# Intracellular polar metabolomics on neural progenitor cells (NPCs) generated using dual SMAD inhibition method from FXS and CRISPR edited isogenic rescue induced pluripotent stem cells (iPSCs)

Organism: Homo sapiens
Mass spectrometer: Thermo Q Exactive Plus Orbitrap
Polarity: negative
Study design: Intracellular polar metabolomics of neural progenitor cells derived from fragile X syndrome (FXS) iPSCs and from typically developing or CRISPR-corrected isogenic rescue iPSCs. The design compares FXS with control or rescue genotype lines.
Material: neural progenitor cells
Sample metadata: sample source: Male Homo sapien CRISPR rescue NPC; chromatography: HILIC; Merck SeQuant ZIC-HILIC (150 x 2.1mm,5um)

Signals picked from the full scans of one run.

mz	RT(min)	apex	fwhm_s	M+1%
94.979	8.15	2.5e7	16	-
106.040	8.15	1.0e7	11	5
109.039	8.15	2.5e6	7	-
145.051	8.15	2.4e6	7	-
325.125	8.15	1.4e6	7	13
122.035	8.15	1.3e6	10	-
148.050	8.15	1.1e6	11	-
91.029	8.15	1.1e6	7	-
118.040	8.15	1.1e6	7	-
120.055	8.15	9.9e5	10	-
157.051	8.15	9.4e5	17	-
165.018	8.17	1.7e7	7	10
121.028	8.17	9.2e6	13	8
107.035	8.17	5.6e6	10	-
124.006	8.17	2.9e6	10	-
142.998	8.17	2.5e6	34	-
218.066	8.20	4.6e6	13	9
145.061	8.22	9.9e7	8	6
108.011	8.22	3.4e6	11	3
82.028	8.24	1.4e6	10	-
146.058	8.24	8.7e5	11	-
540.054	8.25	6.8e6	12	18
662.103	8.25	5.4e6	12	25
127.050	8.27	9.9e6	14	7
115.002	8.27	7.9e6	14	4
121.040	8.27	3.2e6	16	6
174.016	8.27	2.0e6	18	-
95.979	8.27	2.0e6	33	-
253.002	8.27	1.2e6	13	7
175.024	8.29	1.4e8	14	7
87.007	8.29	4.4e6	17	3
129.037	8.29	1.4e6	17	-
75.007	8.29	1.1e6	10	-
99.044	8.31	1.4e6	6	-
76.969	8.34	8.4e6	37	-
145.051	8.34	3.4e6	6	-
132.056	8.34	2.6e6	6	7
122.035	8.34	1.5e6	6	-
91.029	8.34	1.5e6	6	-
82.028	8.34	1.4e6	7	-
92.024	8.34	1.3e6	6	-
134.035	8.34	1.2e6	6	-
163.061	8.34	1.1e6	6	-
136.050	8.34	1.1e6	6	-
113.034	8.34	1.0e6	11	-
107.024	8.34	8.6e5	6	-
89.023	8.36	5.0e6	23	-
131.045	8.36	4.1e6	8	4
134.046	8.39	1.2e7	41	-
341.109	8.39	3.2e6	12	13
487.178	8.39	1.2e6	11	-
161.045	8.41	4.0e7	11	7
99.044	8.41	3.1e6	6	7
75.007	8.41	1.1e6	6	-
220.028	8.41	9.0e5	13	9
188.056	8.43	1.6e7	11	8
94.979	8.46	2.9e7	20	-
106.040	8.46	5.9e6	9	-
107.035	8.46	3.7e6	9	-
231.062	8.46	1.9e6	13	-
133.013	8.46	1.6e6	6	-
172.957	8.46	1.5e6	14	-
96.976	8.46	1.1e6	11	-
71.012	8.48	1.3e6	9	-
261.073	8.50	2.7e6	10	10
306.077	8.55	8.4e7	13	11
200.056	8.55	3.9e6	13	10
104.034	8.55	1.9e6	6	-
178.017	8.55	1.5e6	11	7
272.089	8.56	1.7e6	13	-
114.018	8.57	1.7e6	4	-
243.044	8.58	9.1e5	11	11
76.969	8.60	9.3e6	9	-
74.023	8.62	8.1e6	6	-
152.001	8.62	3.7e6	11	-
88.039	8.65	8.5e6	8	-
115.002	8.65	2.2e6	7	-
112.039	8.65	1.9e6	7	-
94.979	8.67	3.1e7	16	-
96.968	8.67	2.5e6	4	-
78.958	8.67	2.2e6	4	-
182.058	8.67	1.7e6	4	-
95.979	8.67	1.7e6	24	-
146.045	8.69	1.7e8	11	6
128.034	8.69	5.2e7	13	0
102.055	8.69	2.0e7	11	5
214.048	8.69	2.1e6	11	-
168.027	8.69	9.2e5	13	-
129.031	8.69	9.1e5	34	-
174.040	8.72	3.0e8	14	7
130.050	8.72	2.2e7	16	5
78.958	8.72	6.5e6	6	-
114.018	8.72	6.1e6	16	5
156.029	8.72	3.5e6	14	11
129.037	8.72	2.9e6	14	16
175.037	8.72	1.2e6	11	-
75.007	8.72	9.9e5	25	-
106.040	8.74	9.3e6	10	5
107.035	8.74	5.7e6	6	-
109.039	8.74	2.8e6	10	-
83.024	8.74	2.5e6	6	-
145.051	8.74	2.2e6	11	19
82.028	8.74	1.1e6	8	-
134.035	8.74	1.1e6	10	-
121.051	8.74	1.0e6	10	-
136.050	8.74	9.3e5	10	-
96.968	8.81	1.7e7	14	-
182.058	8.81	1.2e7	14	6
244.059	8.81	5.9e6	13	7
122.984	8.81	1.6e6	14	-
168.042	8.81	1.5e6	13	6
152.011	8.81	9.1e5	14	-
290.034	8.83	2.6e6	11	-
147.029	8.83	2.0e6	10	-
145.051	8.83	1.5e6	7	-
95.960	8.83	1.2e6	13	-
88.039	8.86	9.5e6	14	-
132.029	8.88	5.0e7	11	4
133.013	8.90	1.9e6	7	-
194.012	8.93	3.1e6	10	6
147.029	8.95	3.2e6	7	-
171.005	8.98	1.3e6	11	-
94.979	9.00	1.8e7	20	-
132.056	9.00	9.8e5	13	-
112.039	9.02	1.4e7	11	6
190.017	9.02	4.5e6	11	-
426.022	9.02	3.2e6	13	-
273.038	9.02	1.1e6	8	7
117.018	9.05	5.7e6	11	-
175.024	9.05	3.9e6	13	8
87.007	9.07	4.0e6	24	4
129.018	9.07	3.8e6	9	-
135.029	9.07	1.3e6	19	5
429.058	9.07	8.6e5	11	13
147.029	9.09	1.0e7	11	5
210.028	9.09	2.0e6	11	5
73.028	9.09	8.8e5	53	-
117.018	9.12	6.1e6	10	-
606.075	9.14	5.0e7	10	20
78.958	9.14	5.0e6	9	-
112.050	9.14	4.8e6	14	4
302.534	9.14	1.9e6	11	19
202.071	9.16	3.9e6	13	10
613.140	9.17	1.4e6	10	23
168.990	9.19	4.3e6	13	4
129.018	9.19	4.1e6	16	-
338.989	9.19	1.5e6	7	7
246.968	9.19	2.2e6	10	-
361.018	9.19	1.7e6	9	12
101.023	9.21	1.1e7	6	-
191.019	9.21	4.1e6	17	7
83.024	9.21	1.3e6	16	-
209.030	9.21	1.1e6	11	6
85.028	9.21	9.6e5	55	-
75.007	9.21	9.1e5	34	-
106.040	9.24	5.9e6	24	6
107.035	9.24	4.2e6	11	4
145.051	9.24	1.8e6	14	-
109.039	9.24	1.8e6	17	5
133.013	9.24	1.6e6	9	-
132.056	9.24	1.5e6	23	9
111.008	9.26	1.1e6	11	-
134.046	9.28	1.0e7	17	-
94.979	9.31	2.0e7	10	-
172.957	9.31	1.3e6	19	-
95.979	9.31	1.1e6	37	-
145.013	9.33	3.6e7	13	6
102.026	9.33	1.0e6	7	14
78.958	9.36	6.2e6	6	-
134.046	9.40	1.1e7	14	-
96.968	9.43	8.8e6	6	-
167.996	9.43	1.0e6	10	-
261.029	9.43	1.3e6	8	7
140.011	9.45	2.1e7	13	2
135.029	9.45	2.1e6	10	5
229.012	9.45	1.8e6	7	6
333.059	9.45	1.3e6	14	-
125.023	9.47	1.9e6	44	-
237.988	9.52	2.4e6	11	3
158.924	9.52	2.0e6	6	-
96.968	9.57	9.9e7	9	0
194.946	9.57	2.4e7	20	-
176.935	9.57	2.4e7	19	-
292.924	9.57	1.5e6	21	-
135.017	9.57	1.5e6	7	-
78.958	9.59	5.9e7	9	-
414.846	9.59	2.5e6	13	-
71.012	9.59	2.0e6	6	-
109.039	9.59	1.6e6	9	-
259.022	9.59	1.4e6	16	9
125.023	9.62	2.3e6	7	-
221.060	9.62	1.5e6	11	-
133.013	9.64	1.7e8	14	5
96.968	9.64	9.6e7	10	-
115.002	9.64	2.3e7	14	4
89.023	9.64	5.3e6	95	-
275.022	9.64	1.0e6	9	14
512.823	9.64	8.6e5	19	-
78.958	9.66	5.4e7	7	-
113.023	9.66	1.5e6	74	7
179.055	9.69	7.0e6	14	8
117.018	9.69	3.2e6	100	-
460.053	9.69	1.3e6	15	-
106.040	9.71	7.3e6	6	5
107.035	9.71	4.6e6	4	-
145.051	9.71	2.1e6	4	-
83.024	9.71	1.8e6	4	-
75.007	9.71	9.2e5	20	-
128.034	9.74	3.9e6	9	-
168.990	9.74	2.4e6	14	-
480.982	9.74	9.6e5	19	12
78.958	9.76	4.4e7	9	-
135.029	9.76	2.2e6	6	-
445.053	9.76	2.6e6	10	13
96.968	9.78	6.5e7	10	-
135.944	9.81	1.4e6	24	-
334.880	9.83	1.2e6	29	-
75.007	9.83	9.6e5	6	-
121.040	9.83	9.2e5	63	-
78.958	9.86	2.9e7	6	-
106.040	9.86	8.8e6	9	6
107.035	9.86	5.5e6	7	-
145.051	9.86	2.4e6	6	8
109.039	9.86	2.3e6	10	5
83.024	9.86	2.1e6	6	-
132.056	9.86	2.0e6	7	10
91.029	9.86	1.2e6	6	-
148.051	9.86	1.0e6	6	-
122.035	9.86	9.9e5	6	-
92.024	9.86	9.5e5	6	-
82.028	9.86	8.8e5	9	-
135.029	9.93	7.5e6	20	4
207.014	9.93	1.1e6	17	-
402.995	9.93	7.3e6	12	10
565.048	9.95	4.6e7	13	18
96.968	9.95	3.8e7	10	-
505.989	9.95	2.1e7	14	12
161.045	9.95	8.4e6	99	-
527.958	9.95	2.5e6	14	25
426.023	9.95	1.2e6	16	12
263.475	9.95	1.1e6	13	21
282.020	9.95	8.6e5	11	-
113.023	9.97	1.5e6	82	7
78.958	10.00	2.1e7	7	-
134.046	10.05	1.9e7	145	-
159.541	10.05	9.5e5	11	13
364.082	10.07	7.1e7	10	14
272.089	10.07	4.8e6	10	10
128.034	10.07	4.5e6	39	-
462.059	10.07	1.5e6	11	15
181.536	10.07	1.1e6	11	17
132.029	10.12	2.2e6	10	4
175.035	10.12	2.1e6	10	7
78.958	10.14	1.8e7	17	-
259.022	10.21	1.5e6	10	7
402.064	10.21	8.6e5	13	28
303.083	10.24	3.6e7	13	12
285.073	10.24	1.6e7	13	12
401.061	10.24	6.5e6	13	-
443.017	10.26	2.0e6	13	15
489.077	10.26	4.2e6	10	18
184.985	10.28	6.4e6	23	4
461.028	10.28	1.1e6	13	16
106.040	10.31	9.8e6	14	6
107.035	10.31	5.5e6	19	5
145.051	10.31	2.5e6	14	6
109.039	10.31	2.5e6	17	6
132.056	10.31	2.2e6	21	-
83.024	10.31	2.1e6	10	-
122.035	10.31	1.4e6	11	-
91.029	10.31	1.3e6	14	-
148.051	10.31	1.2e6	13	6
121.051	10.31	1.2e6	17	-
121.040	10.31	1.2e6	11	-
136.050	10.31	1.2e6	11	-
134.035	10.31	1.1e6	13	-
163.062	10.31	1.1e6	13	-
92.024	10.31	1.0e6	17	-
157.051	10.31	9.3e5	16	-
96.968	10.33	2.1e7	13	-
149.008	10.35	2.1e6	11	6
135.944	10.35	1.4e6	21	-
289.068	10.41	2.3e6	9	12
271.057	10.41	1.3e6	10	11
334.880	10.45	1.0e6	27	-
168.980	10.50	1.9e7	12	4
195.007	10.50	1.9e6	10	5
96.968	10.52	1.7e7	10	-
174.946	10.52	2.5e6	24	-
254.913	10.55	2.8e6	30	-
314.880	10.55	1.7e6	27	-
236.902	10.57	1.7e6	29	-
254.991	10.60	4.0e6	14	7
166.974	10.62	4.3e6	6	-
165.040	10.62	8.7e5	16	-
234.913	10.64	1.0e6	28	-
226.941	10.64	9.7e5	13	-
244.952	10.65	1.5e6	11	-
96.968	10.67	1.5e7	13	-
94.979	10.67	1.1e7	13	-
78.958	10.69	1.2e7	14	-
88.987	10.71	1.8e6	12	-
148.963	10.71	1.2e6	13	-
96.959	10.76	2.6e7	6	-
611.145	10.79	6.2e6	10	25
305.069	10.79	1.6e6	10	19
174.937	10.83	4.9e6	10	-
252.915	10.83	1.2e6	8	-
247.057	10.83	1.1e6	12	10
194.936	10.83	1.1e6	12	-
96.959	10.86	4.9e7	4	0
132.056	10.88	2.4e6	6	-
96.959	10.91	4.0e7	6	-
194.927	10.91	8.8e6	10	-
173.008	10.91	2.6e6	4	-
83.024	10.93	2.0e6	10	-
106.040	10.95	9.7e6	10	6
107.035	10.95	6.2e6	10	-
85.028	10.95	2.7e6	7	-
145.051	10.95	2.7e6	10	7
91.029	10.95	1.2e6	10	6
122.035	10.95	1.2e6	10	-
148.051	10.95	1.2e6	10	-
118.040	10.95	1.1e6	10	-
157.051	10.95	1.0e6	10	-
134.035	10.95	9.8e5	10	-
136.050	10.95	9.5e5	10	-
92.024	10.95	9.3e5	10	-
482.962	10.98	6.3e6	20	11
173.008	11.03	9.3e6	11	7
129.018	11.03	6.7e6	11	5
85.028	11.03	3.5e6	6	5
191.019	11.05	1.0e8	46	7
111.008	11.05	1.5e7	30	6
128.034	11.05	2.6e6	7	-
133.013	11.10	1.9e6	4	-
106.040	11.12	9.7e6	6	5
107.035	11.12	6.0e6	12	4
338.989	11.12	3.4e6	17	-
145.051	11.12	2.3e6	6	-
83.024	11.12	1.7e6	6	-
91.029	11.12	1.2e6	12	-
121.051	11.12	1.2e6	12	-
122.035	11.12	1.1e6	6	-
148.051	11.12	1.1e6	12	-
118.040	11.12	1.1e6	13	-
121.040	11.12	1.0e6	27	-
136.050	11.12	9.4e5	6	-
157.051	11.12	9.3e5	13	-
171.067	11.12	9.2e5	12	-
134.035	11.12	9.0e5	13	-
92.024	11.12	8.8e5	6	-
133.013	11.19	2.0e6	7	-
132.056	11.22	1.9e6	12	-
481.978	11.29	1.3e6	17	11
304.079	11.34	1.2e6	10	10
128.034	11.36	4.7e6	10	-
146.045	11.36	1.8e6	6	-
94.979	11.39	1.2e7	19	-
173.008	11.43	4.3e6	12	-
174.946	11.43	2.1e6	20	-
111.008	11.46	8.4e6	58	-
96.968	11.55	9.0e6	13	-
422.088	11.56	2.1e6	11	16
161.045	11.58	7.0e6	9	-
78.958	11.58	5.5e6	48	-
94.979	11.60	1.4e7	14	-
106.040	11.60	4.9e6	22	-
107.035	11.60	3.3e6	19	-
174.946	11.60	3.2e6	7	-
174.946	11.70	3.4e6	6	-
94.979	11.79	1.4e7	14	-
107.035	11.84	2.8e6	19	-
579.028	11.87	1.5e7	13	18
161.045	11.87	6.6e6	6	-
248.023	11.87	1.1e6	13	10
204.033	11.87	1.1e6	14	-
94.979	11.94	1.4e7	6	-
521.984	11.94	1.2e6	21	-
174.946	11.96	4.2e6	9	-
236.903	12.06	1.2e6	65	-
174.946	12.08	4.8e6	7	-
161.045	12.11	6.5e6	6	-
314.880	12.11	1.5e6	55	-
254.913	12.18	2.1e6	66	-
96.959	12.20	9.3e5	54	-
94.979	12.23	1.5e7	10	-
134.046	12.23	1.0e7	16	-
161.045	12.23	6.5e6	7	-
174.946	12.23	5.5e6	9	-
252.924	12.23	2.9e6	27	-
312.891	12.23	2.1e6	25	-
135.944	12.23	1.1e6	41	6
330.902	12.23	9.4e5	25	16
234.914	12.23	3.3e6	42	-
134.046	12.35	1.0e7	33	-
161.045	12.35	6.6e6	68	-
106.040	12.35	4.6e6	51	-
94.979	12.37	1.6e7	9	-
145.097	12.47	9.5e5	24	-
